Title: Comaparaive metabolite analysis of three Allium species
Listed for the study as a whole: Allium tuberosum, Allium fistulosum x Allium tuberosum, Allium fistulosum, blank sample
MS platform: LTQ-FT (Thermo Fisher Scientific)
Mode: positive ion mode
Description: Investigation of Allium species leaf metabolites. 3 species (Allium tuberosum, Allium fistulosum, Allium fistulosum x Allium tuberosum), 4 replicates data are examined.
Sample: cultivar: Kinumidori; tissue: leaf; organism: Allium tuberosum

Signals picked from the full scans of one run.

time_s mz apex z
637 906.930 4.2e4 2
637 333.986 3.7e4 -
637 198.185 1.7e4 -
637 810.901 1.5e4 -
638 329.007 8.3e4 1
638 332.978 1.6e4 -
640 377.041 2.5e4 -
640 208.064 2.0e4 -
644 235.181 8.9e4 -
644 208.064 1.6e4 -
651 224.012 2.2e4 -
653 208.064 1.7e4 -
653 274.006 1.5e4 -
654 609.289 4.2e4 -
656 249.206 4.0e4 -
656 810.432 2.4e4 -
658 182.081 2.5e4 -
660 376.042 1.7e4 -
661 370.073 1.7e4 -
663 224.012 2.8e4 -
663 250.991 1.7e4 -
663 610.294 1.6e4 -
663 554.175 1.4e4 -
666 266.232 2.7e4 -
666 195.088 2.7e4 -
666 274.006 1.6e4 -
671 1118.720 2.1e4 -
676 249.207 2.8e4 -
679 198.185 1.4e4 -
683 182.081 3.3e4 -
684 193.554 3.5e4 -
684 455.048 3.2e4 -
686 1119.724 1.5e4 -
688 340.109 5.1e4 -
688 277.088 4.9e4 2
688 470.108 4.1e4 -
688 444.156 3.7e4 -
688 548.203 3.1e4 -
688 209.102 2.9e4 -
688 350.053 2.8e4 -
